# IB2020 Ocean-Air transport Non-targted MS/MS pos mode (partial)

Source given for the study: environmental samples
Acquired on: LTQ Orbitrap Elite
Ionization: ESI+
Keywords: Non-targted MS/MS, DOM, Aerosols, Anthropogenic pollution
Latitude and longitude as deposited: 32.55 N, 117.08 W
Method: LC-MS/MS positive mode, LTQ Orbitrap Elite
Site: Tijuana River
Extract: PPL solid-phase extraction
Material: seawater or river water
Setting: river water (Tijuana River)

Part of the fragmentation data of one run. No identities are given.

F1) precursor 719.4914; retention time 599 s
719.4877	100

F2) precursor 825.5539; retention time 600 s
825.5502	100

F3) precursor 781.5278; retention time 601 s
781.5245	100

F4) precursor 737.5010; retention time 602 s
737.4981	100

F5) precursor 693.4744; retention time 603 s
693.4724	100

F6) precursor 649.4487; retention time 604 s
649.4459	100
649.5814	3

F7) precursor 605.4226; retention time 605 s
605.4207	100

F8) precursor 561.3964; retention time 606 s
561.3947	100

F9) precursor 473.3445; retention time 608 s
473.3433	100

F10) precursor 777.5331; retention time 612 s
777.5295	100
391.1562	1

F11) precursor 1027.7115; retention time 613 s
1027.7056	100
1027.8905	4
1027.9734	3

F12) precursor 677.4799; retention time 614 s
677.4778	100
677.6203	3
677.5774	3

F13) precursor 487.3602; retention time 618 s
487.3589	100

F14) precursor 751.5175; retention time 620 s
751.5139	100
751.6824	3
751.6318	3

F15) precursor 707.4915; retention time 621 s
707.4882	100
707.6425	3
707.5928	3

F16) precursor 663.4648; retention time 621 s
663.4622	100

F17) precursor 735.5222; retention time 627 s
735.5189	100
735.6321	4
735.6808	4

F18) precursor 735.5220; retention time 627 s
735.5198	100

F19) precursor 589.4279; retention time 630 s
589.4258	100
589.5430	3
589.5056	3
588.3988	2

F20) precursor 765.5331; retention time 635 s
765.5294	100

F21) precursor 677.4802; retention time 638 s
677.4775	100
677.5765	4
677.6205	3

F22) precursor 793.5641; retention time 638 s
793.5605	100
793.7438	3

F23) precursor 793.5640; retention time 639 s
793.5604	100

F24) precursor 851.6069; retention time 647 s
851.6028	100
851.8064	3

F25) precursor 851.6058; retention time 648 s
851.6029	100
851.8065	3

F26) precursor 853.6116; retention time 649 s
851.6021	100
853.6080	86
851.7395	4
851.8057	4

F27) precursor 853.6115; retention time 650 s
851.6021	100
853.6081	98

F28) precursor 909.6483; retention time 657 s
909.6443	100
909.7968	4
909.8701	4

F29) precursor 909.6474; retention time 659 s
909.6448	100
909.7968	4
909.8701	3

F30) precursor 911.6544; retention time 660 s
911.6504	100
909.6442	94
909.7968	5

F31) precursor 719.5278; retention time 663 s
719.5250	100
719.6821	3

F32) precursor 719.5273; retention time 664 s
719.5250	100

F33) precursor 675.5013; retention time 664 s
675.4991	100

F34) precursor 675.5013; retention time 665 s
675.4992	100

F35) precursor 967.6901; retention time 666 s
967.6867	100
967.8522	5
967.9327	4

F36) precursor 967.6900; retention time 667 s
967.6862	100
967.9323	4
967.8533	4

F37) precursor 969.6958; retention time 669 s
967.6852	100
969.6910	68
967.8516	5
967.9313	4

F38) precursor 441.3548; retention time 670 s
441.3536	100

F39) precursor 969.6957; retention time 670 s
967.6864	100
969.6924	74

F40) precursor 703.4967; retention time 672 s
703.4935	100
67.9825	1

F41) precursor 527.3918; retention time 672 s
527.3901	100
58.8165	1
417.4353	1
253.1055	1

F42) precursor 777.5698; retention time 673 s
777.5669	100
777.6900	4
777.7430	3

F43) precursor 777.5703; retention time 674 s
777.5675	100
777.6896	4
777.7438	4

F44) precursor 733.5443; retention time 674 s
733.5408	100

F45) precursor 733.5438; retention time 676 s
733.5416	100
733.7034	3

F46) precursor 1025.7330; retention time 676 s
1025.7289	100
1025.9126	4
1025.9963	4

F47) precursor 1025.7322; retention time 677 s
1025.7277	100
1025.9093	4
1025.9956	4

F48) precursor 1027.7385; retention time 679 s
1025.7279	100
1027.7333	69
1025.9071	5
1025.9960	4

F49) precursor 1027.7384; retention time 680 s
1025.7277	100
1027.7330	63
1025.9956	4
1025.9127	4

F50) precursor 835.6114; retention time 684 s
835.6079	100
835.7420	4
835.8040	3

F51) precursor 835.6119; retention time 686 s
835.6079	100
475.3411	2
551.5659	1
652.7477	1
292.2271	1
524.8544	1
66.0673	1
66.9406	1
318.1752	1
53.0508	1

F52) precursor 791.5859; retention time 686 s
791.5816	100
179.1201	1
531.3636	1

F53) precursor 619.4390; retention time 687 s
619.4370	100

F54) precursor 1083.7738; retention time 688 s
1083.7686	100
1083.9644	5
1084.0570	5

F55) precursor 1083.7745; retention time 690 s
1083.7701	100
1083.9674	5
1084.0581	4

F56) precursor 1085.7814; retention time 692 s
1083.7697	100
1085.7751	65
1083.9650	5
1084.0579	5

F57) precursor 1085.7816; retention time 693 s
1083.7682	100
1085.7739	87
1083.9626	5

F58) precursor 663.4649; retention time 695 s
663.4624	100

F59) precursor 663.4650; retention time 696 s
663.4626	100

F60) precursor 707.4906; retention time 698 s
707.4881	100

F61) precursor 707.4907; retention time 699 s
707.4880	100
707.5935	3
707.6422	3

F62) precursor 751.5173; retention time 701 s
751.5125	100
349.2315	24
619.4149	14
488.0238	11
596.2704	8
215.2642	8
220.9242	8
451.8698	8
177.0955	8
560.4547	8
464.5439	8
485.8964	8
154.1345	8
171.1194	8
436.3272	7

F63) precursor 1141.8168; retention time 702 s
1141.8098	100
668.9814	1
196.0232	1
623.4615	1
899.7429	1
